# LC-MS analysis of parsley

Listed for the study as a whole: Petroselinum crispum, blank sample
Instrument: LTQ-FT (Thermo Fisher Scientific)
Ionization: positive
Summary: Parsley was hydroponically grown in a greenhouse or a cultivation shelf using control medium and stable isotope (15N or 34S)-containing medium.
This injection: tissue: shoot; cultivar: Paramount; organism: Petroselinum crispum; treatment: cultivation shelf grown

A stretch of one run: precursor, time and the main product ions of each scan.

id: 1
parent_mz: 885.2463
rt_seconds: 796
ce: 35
mz: [435.2225,662.8672,752.1740,771.6346,866.7538]
rel_int: [34,100,13,63,61]

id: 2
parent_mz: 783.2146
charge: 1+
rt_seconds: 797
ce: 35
mz: [532.9599,739.6021]
rel_int: [57,100]

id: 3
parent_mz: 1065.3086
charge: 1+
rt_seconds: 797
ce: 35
mz: [387.1831,566.4034,901.6948,902.3009,903.3600,920.6675,921.5737]
rel_int: [81,47,94,71,56,100,61]

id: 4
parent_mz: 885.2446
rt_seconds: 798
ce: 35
mz: [274.8313,542.6448]
rel_int: [20,100]

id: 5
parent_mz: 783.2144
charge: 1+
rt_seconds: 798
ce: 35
mz: [423.2837,501.6996,533.5537,559.7104,603.5263,739.1505]
rel_int: [77,37,25,29,39,100]

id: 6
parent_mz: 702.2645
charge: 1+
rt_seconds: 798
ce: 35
mz: [210.2500,335.3326,613.1293]
rel_int: [58,100,42]

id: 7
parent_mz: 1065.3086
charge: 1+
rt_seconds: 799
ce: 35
mz: [698.1876,699.5394,707.2577,717.4705,798.0403,903.5957,920.6451,1049.4861]
rel_int: [20,12,13,24,21,10,100,9]

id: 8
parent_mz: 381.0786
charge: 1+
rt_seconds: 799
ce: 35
mz: [188.8921,200.9433,201.9352,202.9883,212.0693,215.2651,219.0353,220.0482,220.9692,236.1572,237.2550,278.0580,287.1307,310.3069,321.2460,346.1364,363.0788,364.9056]
rel_int: [1,15,26,40,2,1,22,10,32,1,2,2,100,1,1,1,1,2]

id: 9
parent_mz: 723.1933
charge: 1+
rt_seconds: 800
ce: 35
mz: [429.2340,441.2546,470.7410,525.5728,561.1353,591.3132]
rel_int: [72,25,100,64,50,61]

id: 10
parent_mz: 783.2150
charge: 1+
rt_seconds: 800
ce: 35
mz: [532.6577,569.5416,747.5869]
rel_int: [100,17,15]

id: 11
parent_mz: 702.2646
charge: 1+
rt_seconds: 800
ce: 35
mz: [335.2921,396.9097,513.3701,541.1953,579.1570,645.9941,685.3329]
rel_int: [18,39,100,78,17,16,28]

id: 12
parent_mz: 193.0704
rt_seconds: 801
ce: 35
mz: [95.0056,128.9839,138.9439,147.0203,156.9616,174.8722]
rel_int: [2,5,5,100,87,14]

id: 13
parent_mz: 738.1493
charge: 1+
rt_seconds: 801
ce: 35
mz: [737.5947]
rel_int: [100]

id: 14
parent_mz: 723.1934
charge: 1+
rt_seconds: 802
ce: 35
mz: [539.4371,600.6988,676.9141]
rel_int: [18,100,70]

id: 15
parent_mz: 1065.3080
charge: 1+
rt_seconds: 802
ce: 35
mz: [682.3092,698.3710,712.6290,716.6564,771.7267,786.6844,787.2992,818.2007,859.7438,901.3274,902.1516,919.4402,920.3608,1005.5511,1047.3954]
rel_int: [3,20,1,1,2,1,2,2,2,38,7,100,4,8,3]

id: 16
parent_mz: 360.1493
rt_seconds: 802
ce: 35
mz: [126.9429,162.9259,180.0418,198.0333,258.8718,275.7654,276.7453,289.0021,305.9592,306.8479,323.3124,324.1376,324.8584,341.2897,342.3720,343.0505]
rel_int: [4,5,6,5,2,1,5,17,2,11,3,12,100,2,22,48]

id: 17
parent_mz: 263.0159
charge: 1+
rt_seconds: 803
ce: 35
mz: [83.9386,129.0758,129.9816,147.0800,148.1543,148.9294,164.9700,175.1711,176.9980,188.8594,199.1461,201.1351,205.9482,209.1373,210.1120,217.1703,227.0706,227.9140,234.8029,245.0324,245.9610,247.0914]
rel_int: [10,35,22,99,9,4,3,2,5,10,8,8,10,14,5,20,58,19,10,100,7,7]

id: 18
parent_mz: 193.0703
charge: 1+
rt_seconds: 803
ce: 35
mz: [94.9839,128.9296,138.9187,146.9552,156.9377,174.8923]
rel_int: [2,5,4,100,79,12]

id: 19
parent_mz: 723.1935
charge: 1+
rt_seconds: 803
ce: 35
mz: [381.1777,429.1353,441.1515,471.3377,538.8862,539.4959,676.7030]
rel_int: [42,56,100,53,39,42,39]

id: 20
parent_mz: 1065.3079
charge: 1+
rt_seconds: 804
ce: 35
mz: [698.2898,698.9495,716.2507,787.6056,844.4651,901.0387,901.6727,919.3542,919.9569,1047.9403]
rel_int: [15,3,9,5,5,9,12,100,7,4]

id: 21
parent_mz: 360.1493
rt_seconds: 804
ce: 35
mz: [126.9905,144.9376,162.9083,180.0113,180.8332,198.0487,259.0566,276.1158,276.9131,289.0979,306.8970,324.0578,324.8450,341.1907,341.9430,342.8503]
rel_int: [5,3,6,6,1,7,3,2,4,15,13,15,100,5,4,75]

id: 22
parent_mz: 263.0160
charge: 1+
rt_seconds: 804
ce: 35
mz: [83.9231,101.8786,105.0922,115.1368,130.0279,134.0680,147.0123,148.0738,151.9987,165.0681,183.0573,184.2137,185.1096,188.2189,199.0717,199.8574,203.1095,205.0301,205.9738,209.0807,217.0162,227.1660,228.0822,244.1383,245.0935,246.0401]
rel_int: [8,7,5,2,37,4,48,3,8,3,1,3,2,7,4,2,1,6,5,32,45,38,10,3,100,15]

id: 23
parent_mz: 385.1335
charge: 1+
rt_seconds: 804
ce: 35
mz: [110.9699,128.9895,138.9204,147.0225,156.8932,174.8913,192.9461,203.9586,288.3555,289.1592,295.1312,303.9012,325.0330,366.1815,367.1992]
rel_int: [2,4,3,11,8,1,100,2,5,5,2,2,7,3,4]

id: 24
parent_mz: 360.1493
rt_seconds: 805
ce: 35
mz: [126.9466,144.8974,162.9719,180.0401,198.0692,258.0682,258.9315,288.1773,289.0488,306.7855,324.3491,325.0003,341.6587,342.2723,342.9181]
rel_int: [5,4,4,6,8,1,3,3,18,19,34,100,10,8,88]

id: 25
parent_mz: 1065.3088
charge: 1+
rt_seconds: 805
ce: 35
mz: [698.5437,844.4531,871.5404,901.4360,904.3481,919.3993,1021.7535,1047.6511]
rel_int: [9,7,4,28,2,100,4,2]

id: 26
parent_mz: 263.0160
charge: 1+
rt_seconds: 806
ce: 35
mz: [83.9351,115.9586,130.0612,134.0475,145.9665,147.0202,165.1400,173.2249,187.0977,199.1094,199.8277,203.1937,210.1643,217.1183,227.0723,228.1122,235.0066,245.0042,246.2244]
rel_int: [20,1,36,3,2,75,10,2,4,9,1,9,5,17,53,11,2,100,15]

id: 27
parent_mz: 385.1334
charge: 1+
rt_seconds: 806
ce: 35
mz: [128.9474,139.0421,146.8289,157.0393,192.9727,204.0328,204.9867,222.0868,223.2162,288.3046,289.0356,295.0705,325.0217,366.2102,367.0971,375.1781]
rel_int: [3,2,9,5,100,3,1,1,1,5,10,3,10,4,6,1]

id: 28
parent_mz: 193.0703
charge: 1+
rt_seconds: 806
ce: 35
mz: [95.0515,128.9638,138.9936,146.8978,156.9096,174.9664]
rel_int: [3,4,4,100,80,13]

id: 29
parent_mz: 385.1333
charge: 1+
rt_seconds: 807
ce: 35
mz: [110.9954,128.9024,139.0367,146.9183,156.9763,174.8552,193.0500,203.0378,204.1415,205.1320,222.1166,276.8347,288.2110,289.1855,295.1353,306.9757,325.0095,366.3337,367.1999,376.3742]
rel_int: [1,5,2,8,6,2,100,1,4,1,2,1,2,3,3,1,8,5,4,1]

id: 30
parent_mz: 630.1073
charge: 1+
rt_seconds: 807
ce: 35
mz: [320.9164,340.0623,348.0394,364.0875,392.1740,394.0489,420.0745,437.3151,438.0324,585.3670]
rel_int: [1,1,2,2,1,100,2,8,74,2]

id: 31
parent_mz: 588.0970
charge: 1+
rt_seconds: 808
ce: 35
mz: [203.9218,207.8050,233.9912,276.1198,281.3508,306.0336,318.1445,334.3885,336.0646,345.2441,360.1714,377.9519,382.1103,395.1074,396.0123,408.3385,425.4082,426.0894,497.7172,552.3099,555.1335,569.5153,570.1671]
rel_int: [3,2,4,18,1,46,1,1,9,2,1,4,2,8,18,3,13,100,2,1,4,5,3]

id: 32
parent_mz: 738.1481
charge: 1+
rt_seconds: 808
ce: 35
mz: [395.1261,513.8725,564.1279,575.8796,679.9393,706.1201]
rel_int: [49,48,100,99,32,72]

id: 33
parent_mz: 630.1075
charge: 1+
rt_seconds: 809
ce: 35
mz: [272.1340,325.2876,348.0942,364.1177,394.0950,437.0433,438.0562,585.6670]
rel_int: [1,1,3,2,100,6,66,2]

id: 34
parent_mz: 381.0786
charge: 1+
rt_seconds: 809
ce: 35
mz: [177.0713,201.0645,201.8680,202.9773,219.0645,220.0649,221.0844,276.9373,287.1905,302.1880,305.3776,318.9545,337.1326,346.9438,351.0630,364.1958,365.0112]
rel_int: [1,8,6,13,6,3,24,3,100,2,2,2,16,3,3,2,5]

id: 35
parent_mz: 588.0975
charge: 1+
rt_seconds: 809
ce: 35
mz: [204.0045,233.9456,258.1829,275.2438,276.1175,306.1127,334.7092,335.9290,395.0120,396.1324,407.3630,408.2099,425.8623,498.0272,526.1090,543.7305,555.4990,569.3696,570.1777]
rel_int: [3,4,2,3,11,27,2,8,6,21,2,2,100,3,1,3,1,5,2]

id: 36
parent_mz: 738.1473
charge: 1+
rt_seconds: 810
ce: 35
mz: [403.3804,513.2178,564.2000,575.1821,624.2842,653.6538]
rel_int: [100,42,78,54,59,72]

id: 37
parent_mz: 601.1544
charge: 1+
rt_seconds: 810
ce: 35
mz: [363.0475,409.0653]
rel_int: [2,100]

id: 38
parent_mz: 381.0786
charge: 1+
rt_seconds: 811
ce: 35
mz: [200.9463,209.8330,219.0968,259.2256,273.0703,332.7210,349.0046,363.0783]
rel_int: [100,1,68,5,2,1,1,11]

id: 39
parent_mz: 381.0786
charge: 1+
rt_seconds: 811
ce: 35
mz: [201.0557,202.1598,218.9008,220.1504,238.3027,286.1790,291.1289,337.3082,349.1792,363.6550,364.2976,373.8442]
rel_int: [100,1,63,18,1,2,2,1,2,6,5,1]

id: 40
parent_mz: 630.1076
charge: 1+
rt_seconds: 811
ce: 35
mz: [287.1638,348.0784,394.1684,419.1271,423.0410,437.4385,438.1708,584.8429,611.9520]
rel_int: [1,2,100,1,4,15,54,2,1]
